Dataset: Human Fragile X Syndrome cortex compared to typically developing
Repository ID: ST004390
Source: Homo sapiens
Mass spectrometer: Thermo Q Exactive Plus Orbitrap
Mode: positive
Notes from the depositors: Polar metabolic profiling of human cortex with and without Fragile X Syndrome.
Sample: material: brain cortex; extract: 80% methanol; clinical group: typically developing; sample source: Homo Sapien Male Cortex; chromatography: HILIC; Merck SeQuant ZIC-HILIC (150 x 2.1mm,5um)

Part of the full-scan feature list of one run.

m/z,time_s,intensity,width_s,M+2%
219.174,265,6.4e4,30,-
236.073,265,6.0e4,17,-
127.123,265,6.0e4,7,-
365.181,265,5.8e4,10,-
151.087,265,5.6e4,17,-
101.116,265,5.2e4,12,-
119.086,266,4.8e5,35,-
271.092,266,4.1e5,20,-
162.076,266,2.2e5,40,-
258.074,266,2.0e5,45,-
370.172,266,1.6e5,17,-
137.059,266,1.0e5,20,-
130.123,266,6.7e4,62,-
272.160,266,5.8e4,33,-
152.057,268,1.2e5,19,-
221.116,268,8.1e4,33,-
241.180,268,7.2e4,81,-
179.056,268,3.6e4,10,-
72.081,269,6.4e5,16,-
90.055,269,5.1e5,45,-
168.069,269,3.1e5,9,-
238.107,269,2.2e5,29,-
156.042,269,2.1e5,14,-
96.045,269,1.3e5,33,-
114.051,269,1.0e5,27,-
183.149,269,9.7e4,29,-
135.026,269,8.3e4,19,-
146.118,269,7.6e4,35,-
126.066,269,6.8e4,30,-
326.146,269,5.7e4,17,-
117.074,269,4.4e4,12,-
237.196,269,3.9e4,14,-
210.196,270,4.8e5,184,-
184.097,270,3.9e5,43,-
342.155,270,1.1e5,14,-
212.164,270,5.2e4,22,-
164.092,270,4.4e4,14,-
136.048,272,5.0e5,10,-
420.331,272,6.1e4,19,-
289.047,273,4.4e5,7,-
217.014,273,2.3e5,10,-
157.170,273,2.3e5,48,-
147.065,273,8.5e4,120,-
312.191,273,8.0e4,49,-
145.133,273,7.7e4,22,-
171.109,273,6.4e4,12,-
222.112,273,5.6e4,20,-
114.054,275,6.1e5,6,-
171.076,275,2.9e5,42,-
352.197,275,6.0e4,29,-
293.074,275,5.8e4,22,-
171.117,275,5.6e4,27,-
180.067,275,4.4e4,17,-
114.060,276,6.3e5,17,-
114.079,276,5.3e5,13,-
114.060,276,3.6e5,13,-
114.028,276,1.8e5,20,-
366.151,276,1.2e5,10,-
214.064,276,8.3e4,7,-
101.071,276,3.9e4,12,-
325.154,278,4.3e5,24,-
114.075,278,2.6e5,7,-
114.105,278,2.1e5,19,-
228.122,278,1.6e5,23,-
333.176,278,1.5e5,22,-
85.029,278,5.4e4,9,-
86.072,279,3.0e5,17,-
242.158,279,1.8e5,23,-
168.090,279,1.0e5,12,-
118.123,281,5.0e4,10,-
152.022,282,2.9e5,22,-
172.112,282,2.9e5,10,-
156.042,282,2.8e5,9,-
243.185,282,2.6e5,14,-
183.185,282,2.1e5,9,-
122.097,282,2.1e5,6,-
107.071,282,1.0e5,12,-
167.076,282,9.8e4,27,-
227.131,282,8.9e4,13,-
232.170,282,8.0e4,90,-
130.065,282,7.6e4,23,-
120.075,283,4.1e5,14,-
132.066,283,3.8e5,39,-
339.141,283,2.8e5,16,-
166.063,283,1.9e5,12,-
120.073,283,1.7e5,24,-
226.024,283,8.5e4,27,-
275.075,283,7.2e4,12,-
114.073,285,4.9e5,17,-
120.076,285,4.6e5,7,-
416.212,285,7.7e4,27,-
326.146,285,7.7e4,7,-
320.096,285,7.6e4,14,-
144.982,286,5.5e5,12,-
210.050,286,4.5e5,32,-
114.080,286,4.1e5,17,-
112.051,286,3.7e5,22,-
289.047,286,3.6e5,10,-
120.067,286,2.2e5,12,-
120.094,286,2.2e5,23,-
166.108,286,2.0e5,13,-
166.100,286,1.6e5,17,-
286.237,286,6.4e4,17,-
121.078,288,4.4e5,10,-
120.087,288,3.5e5,16,-
166.096,288,3.1e5,16,-
119.073,288,2.6e5,20,-
454.119,288,2.4e5,16,-
248.064,288,1.5e5,12,-
121.065,288,1.3e5,26,-
536.394,288,1.1e5,22,-
233.113,288,1.1e5,39,-
120.039,288,1.0e5,7,-
365.181,288,9.1e4,20,-
166.016,288,8.0e4,16,-
140.070,288,7.4e4,17,-
150.058,288,6.1e4,19,-
226.082,289,5.9e5,20,-
158.118,289,4.3e5,26,-
114.080,289,2.7e5,4,-
267.058,289,2.4e5,14,-
181.053,289,2.2e5,12,-
166.065,289,1.8e5,14,-
193.095,289,1.7e5,22,-
188.068,289,1.5e5,12,-
79.055,289,1.4e5,14,-
518.213,289,1.1e5,10,-
182.081,289,1.0e5,22,-
244.063,289,9.3e4,26,-
348.659,289,8.8e4,13,-
277.127,289,7.9e4,12,-
93.070,291,4.3e5,16,-
146.081,291,3.5e5,40,-
102.047,291,2.7e5,17,-
190.086,291,2.7e5,19,-
197.090,291,1.8e5,19,-
192.102,291,1.7e5,22,-
148.076,291,1.1e5,23,-
88.078,291,8.4e4,30,-
178.035,291,7.6e4,75,-
215.094,291,6.7e4,16,-
95.050,291,6.0e4,16,-
175.119,291,5.5e4,10,-
167.083,292,5.1e5,14,-
268.126,292,3.0e5,42,-
144.081,292,2.4e5,13,-
105.070,292,2.0e5,22,-
77.039,292,1.6e5,16,-
276.126,292,1.3e5,19,-
134.081,292,1.2e5,12,-
449.009,292,8.5e4,16,-
227.101,292,6.7e4,24,-
146.980,293,5.2e5,9,-
143.082,293,4.1e5,19,-
120.088,293,2.2e5,17,-
366.130,293,2.0e5,10,-
187.108,293,2.0e5,16,-
215.103,293,9.1e4,53,-
214.069,293,8.6e4,17,-
180.102,293,8.1e4,13,-
241.180,293,6.7e4,23,-
417.376,293,4.9e4,19,-
125.071,295,6.3e5,20,-
200.128,295,5.5e5,34,-
298.114,295,3.6e5,23,-
108.045,295,2.0e5,14,-
275.106,295,1.4e5,16,-
217.118,295,1.2e5,29,-
404.217,295,1.2e5,17,-
188.092,295,7.1e4,9,-
223.034,296,2.9e5,17,-
143.118,296,1.9e5,13,-
269.074,296,1.2e5,10,-
167.154,296,1.2e5,45,-
168.069,296,1.0e5,17,-
278.117,296,9.9e4,24,-
256.263,296,8.9e4,13,-
283.128,296,7.9e4,10,-
405.180,296,7.9e4,26,-
316.284,296,7.6e4,16,-
82.066,296,7.3e4,30,-
119.035,298,4.3e5,6,-
250.105,298,2.0e5,20,-
176.111,298,1.1e5,24,-
284.961,298,8.2e4,24,-
98.072,298,6.3e4,13,-
192.086,299,2.8e5,26,-
95.061,299,2.3e5,60,-
245.077,299,1.3e5,11,-
213.094,299,9.9e4,119,-
214.127,301,1.4e5,19,-
263.168,301,1.4e5,30,-
232.064,301,9.6e4,36,-
159.149,301,8.9e4,17,-
243.170,301,5.4e4,11,-
182.165,302,3.0e5,111,-
283.140,302,2.6e5,40,-
401.250,302,1.6e5,20,-
247.148,302,9.7e4,20,-
232.118,302,8.3e4,20,-
